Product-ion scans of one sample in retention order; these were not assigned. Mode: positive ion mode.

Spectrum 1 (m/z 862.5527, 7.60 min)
#M/Z;int
184.0733;999
679.4892;273
86.0965;237
803.4841;225
862.5558;121
124.9999;68
146.9819;44
493.5887;22
185.0770;21

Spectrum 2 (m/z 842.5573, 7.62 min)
#M/Z;int
184.0734;999
659.4855;920
783.4777;395
86.0966;312
842.5555;147
185.0769;61
124.9998;35
104.1069;29
97.1008;26
83.0855;24
146.9816;23

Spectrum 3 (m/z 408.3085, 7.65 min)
#M/Z;int
250.1777;999
81.0187;960
94.0265;385
221.1754;308
178.1200;214
150.0888;194
192.1359;166
164.1049;157
236.1618;140
122.0575;138
206.1519;129
266.1728;114
136.0733;100
108.0420;82

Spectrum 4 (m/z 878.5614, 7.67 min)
#M/Z;int
184.0734;999
86.0965;167
695.5270;138
819.5024;80
878.5593;76
124.9999;62
146.9821;57
185.0767;31
104.1069;30
843.0998;21

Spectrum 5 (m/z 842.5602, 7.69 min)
#M/Z;int
184.0733;999
659.4851;514
86.0965;237
783.4774;203
842.5617;63
124.9996;62
185.0772;29
146.9818;25
104.1067;24

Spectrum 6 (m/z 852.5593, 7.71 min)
#M/Z;int
184.0733;999
86.0966;175
669.5187;122
793.5089;90
124.9996;53
146.9817;29
185.0769;26
104.1070;24

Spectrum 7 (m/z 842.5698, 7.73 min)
#M/Z;int
184.0733;999
86.0965;162
659.4830;158
783.4760;103
842.5732;65
124.9998;54
104.1071;34
185.0768;29
168.0780;24
623.4648;24
146.9814;21

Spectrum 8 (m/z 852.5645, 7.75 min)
#M/Z;int
184.0733;999
86.0965;160
669.5176;117
793.5156;55
124.9999;49
852.5576;37
185.0765;26
552.4381;22

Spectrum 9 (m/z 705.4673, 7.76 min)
#M/Z;int
646.3973;999
522.4050;819
184.0734;573
86.0965;409
705.4696;402
486.4272;214
146.9816;207
500.4217;102
185.0771;51
195.0092;28
468.0616;26
158.0593;24

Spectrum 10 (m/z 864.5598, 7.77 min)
#M/Z;int
184.0733;999
86.0965;193
681.5051;154
805.4977;83
124.9997;66
864.5613;64
146.9813;34
185.0762;27
104.1071;23

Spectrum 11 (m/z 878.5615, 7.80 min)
#M/Z;int
184.0733;999
86.0965;236
695.5242;114
819.5197;74
124.9998;61
878.5566;45
659.4628;45
185.0763;41
146.9820;37
104.1074;26

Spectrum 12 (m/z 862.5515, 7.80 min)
#M/Z;int
184.0733;999
679.4897;196
86.0966;195
803.4850;134
862.5574;74
125.0000;45
185.0761;42
146.9821;35
104.1068;32

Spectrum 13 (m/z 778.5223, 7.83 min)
#M/Z;int
277.1798;999
383.2427;727
351.2164;644
184.0733;584
137.0597;442
295.1906;249
231.1749;138
249.1846;130
524.2615;100
203.1788;84
111.0440;75
492.2342;61
86.0965;46
266.2839;46

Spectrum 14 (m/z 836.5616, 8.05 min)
#M/Z;int
184.0733;999
777.5128;218
86.0966;146
836.5567;46
124.9999;40
104.1072;38
653.4858;37
185.0773;26
168.0785;21

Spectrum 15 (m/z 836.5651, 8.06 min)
#M/Z;int
184.0732;999
777.5131;263
86.0965;140
124.9998;48
653.4982;43
168.0782;27
836.5685;27
185.0769;24

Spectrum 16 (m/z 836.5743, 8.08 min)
#M/Z;int
184.0733;999
777.5123;385
86.0966;132
653.5057;46
124.9999;43
185.0768;35
104.1069;34
168.0784;27
677.4965;22

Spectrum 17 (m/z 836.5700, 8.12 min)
#M/Z;int
184.0733;999
777.5114;277
86.0965;150
653.4852;64
185.0766;54
125.0000;45
104.1070;32
186.0781;20

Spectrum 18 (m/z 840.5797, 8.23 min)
#M/Z;int
184.0733;999
657.5270;196
86.0966;155
781.5211;59
125.0001;57
840.5843;56
104.1070;30
185.0777;27
656.5228;25
146.9815;24
168.0783;22

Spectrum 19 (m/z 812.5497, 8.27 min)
#M/Z;int
184.0733;999
629.4747;426
753.4717;279
86.0965;226
146.9819;114
812.5545;73
124.9999;60
83.0857;31
97.1012;27
185.0759;24
104.1069;21

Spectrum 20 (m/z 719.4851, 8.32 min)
#M/Z;int
536.4212;999
660.4147;848
86.0965;367
184.0733;359
719.4874;324
146.9817;245
500.4434;194
514.4389;80
185.0768;74
186.0777;41
224.2403;27
352.9515;26

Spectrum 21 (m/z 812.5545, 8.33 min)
#M/Z;int
184.0734;999
86.0966;250
629.4788;199
753.4750;172
146.9817;77
812.5507;52
124.9999;43
83.0858;34
185.0766;32
794.5775;29
104.1068;28
97.1012;22
168.0788;20

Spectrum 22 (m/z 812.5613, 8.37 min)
#M/Z;int
184.0733;999
86.0966;164
629.4736;133
753.4764;125
812.5577;74
146.9817;48
124.9999;46
185.0770;29
97.1012;26

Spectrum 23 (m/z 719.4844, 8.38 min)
#M/Z;int
536.4213;999
660.4153;891
184.0733;775
86.0966;456
719.4833;280
146.9816;278
500.4425;257
514.4354;70
504.3650;49
336.1011;47
352.8214;40

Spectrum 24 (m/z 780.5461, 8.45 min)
#M/Z;int
184.0733;999
182.1539;241
86.0965;122
124.9999;39
597.4529;24
721.4573;21

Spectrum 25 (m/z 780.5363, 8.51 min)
#M/Z;int
184.0733;999
182.1539;204
597.4471;153
86.0965;146
721.4430;83
124.9997;40
146.9815;21

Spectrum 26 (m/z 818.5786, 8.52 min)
#M/Z;int
184.0733;999
635.5015;184
86.0966;175
185.0769;96
759.4919;89
818.5772;59
124.9998;50
146.9817;34
104.1067;24
83.0856;21

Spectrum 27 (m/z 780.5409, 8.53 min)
#M/Z;int
184.0733;999
86.0966;159
597.4482;153
182.1539;135
721.4380;81
124.9999;53

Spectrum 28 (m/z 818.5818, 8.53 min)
#M/Z;int
184.0733;999
635.5017;188
86.0965;175
759.4907;142
185.0768;95
124.9999;39
146.9817;34

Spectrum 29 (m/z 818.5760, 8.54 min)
#M/Z;int
184.0734;999
635.5025;208
86.0966;146
759.4925;131
185.0768;108
818.5733;80
124.9999;54
146.9816;33
97.1014;24

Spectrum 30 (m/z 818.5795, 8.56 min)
#M/Z;int
184.0733;999
635.5038;184
86.0965;162
759.4916;117
818.5708;74
185.0774;68
124.9998;43
146.9818;36
97.1012;24
83.0856;22
168.0781;20

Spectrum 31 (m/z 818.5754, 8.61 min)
#M/Z;int
184.0734;999
635.5015;230
86.0965;175
759.4938;144
185.0768;94
124.9997;53
146.9816;35
97.1012;28
83.0856;28

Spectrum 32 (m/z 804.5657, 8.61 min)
#M/Z;int
184.0733;999
86.0965;137
804.5700;114
621.4856;113
745.4791;89
124.9999;43
146.9818;37
104.1069;32

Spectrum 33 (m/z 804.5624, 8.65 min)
#M/Z;int
184.0733;999
621.4849;171
86.0965;148
804.5670;134
745.4776;125
146.9818;53
124.9999;50
104.1068;27

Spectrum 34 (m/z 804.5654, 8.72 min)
#M/Z;int
184.0733;999
86.0965;131
804.5665;103
621.4857;95
745.4786;77
124.9999;46
146.9817;38
104.1069;30

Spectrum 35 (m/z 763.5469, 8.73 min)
#M/Z;int
580.4667;999
704.4666;872
86.0966;466
763.5422;464
184.0736;362
146.9817;253
283.2033;111
297.2191;56
104.1070;36
558.4975;36
462.5208;30
79.0545;26

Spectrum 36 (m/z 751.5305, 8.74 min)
#M/Z;int
568.4697;999
184.0733;629
692.4622;577
86.0965;303
751.5352;291
299.2344;72
146.9817;67
285.2183;44

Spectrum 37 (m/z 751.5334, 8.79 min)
#M/Z;int
568.4700;999
692.4626;663
751.5361;325
184.0734;300
86.0966;258
285.2189;80
146.9819;69
299.2336;21

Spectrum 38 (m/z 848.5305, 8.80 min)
#M/Z;int
184.0734;999
86.0966;175
665.4449;154
146.9817;106
789.4458;68
124.9999;25
104.1069;22
185.0766;20

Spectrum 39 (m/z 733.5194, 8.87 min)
#M/Z;int
550.4584;999
674.4493;572
184.0734;310
86.0966;300
733.5219;298
146.9819;201
124.9996;36
186.0780;36
547.9258;34

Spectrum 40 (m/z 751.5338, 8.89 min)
#M/Z;int
568.4697;999
692.4632;674
184.0734;658
86.0966;349
751.5334;291
285.2191;112
146.9819;79
185.0754;27
585.5772;26
599.8862;22
546.4889;21

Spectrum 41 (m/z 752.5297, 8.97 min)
#M/Z;int
184.0733;999
569.4738;154
86.0965;141
693.4657;116
752.5306;69
124.9998;52
568.4719;30

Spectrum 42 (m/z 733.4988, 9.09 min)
#M/Z;int
550.4371;999
674.4292;953
86.0966;467
733.4987;384
514.4594;294
146.9819;270
184.0734;235
528.4561;149
95.9088;35
388.3960;35
465.7968;34
392.0698;33
236.9130;33
85.0285;31

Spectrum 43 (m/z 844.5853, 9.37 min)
#M/Z;int
184.0734;999
661.5162;703
86.0965;454
785.5077;445
844.5757;183
146.9818;98
124.9999;57
185.0769;46
83.0853;43
109.1016;41
97.1013;34
85.1015;32
233.2360;30

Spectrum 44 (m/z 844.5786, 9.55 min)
#M/Z;int
184.0734;999
661.5179;343
785.5084;252
86.0965;231
844.5823;96
125.0000;47
146.9815;46
168.0794;45
104.1069;33
91.9010;30
775.6860;30
185.0764;29
458.7733;29
493.4455;27

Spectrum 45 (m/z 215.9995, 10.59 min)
#M/Z;int
87.9771;999
173.9886;670
109.9846;23

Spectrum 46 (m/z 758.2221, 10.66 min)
#M/Z;int
299.0619;999
359.0279;433
167.0557;268
91.0574;245
239.0956;213
344.9757;183
225.0425;163
149.0450;141
415.0363;128
355.0701;123
503.1084;113
429.0890;106
281.0514;103
285.0093;79

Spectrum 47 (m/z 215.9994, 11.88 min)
#M/Z;int
87.9771;999
173.9887;666
167.1813;23
79.0145;21

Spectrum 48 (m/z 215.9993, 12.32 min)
#M/Z;int
87.9770;999
173.9886;559

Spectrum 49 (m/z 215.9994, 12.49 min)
#M/Z;int
87.9771;999
173.9886;658
117.0214;22

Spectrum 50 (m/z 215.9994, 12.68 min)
#M/Z;int
87.9771;999
173.9886;609
104.0073;23
145.9797;20

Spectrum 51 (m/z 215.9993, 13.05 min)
#M/Z;int
87.9771;999
173.9886;775
160.8906;24
151.0173;24

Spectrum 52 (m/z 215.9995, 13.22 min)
#M/Z;int
87.9771;999
173.9886;676
134.0708;22
201.1430;21

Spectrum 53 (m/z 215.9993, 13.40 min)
#M/Z;int
87.9770;999
173.9886;568
138.9052;21

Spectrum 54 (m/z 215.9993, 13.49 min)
#M/Z;int
87.9771;999
173.9886;688
201.1971;22
101.9190;22

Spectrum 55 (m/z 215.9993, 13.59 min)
#M/Z;int
87.9771;999
173.9887;672
199.0986;27

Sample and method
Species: Tunicata
Acquired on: 6545 Q-TOF LC/MS
Preparation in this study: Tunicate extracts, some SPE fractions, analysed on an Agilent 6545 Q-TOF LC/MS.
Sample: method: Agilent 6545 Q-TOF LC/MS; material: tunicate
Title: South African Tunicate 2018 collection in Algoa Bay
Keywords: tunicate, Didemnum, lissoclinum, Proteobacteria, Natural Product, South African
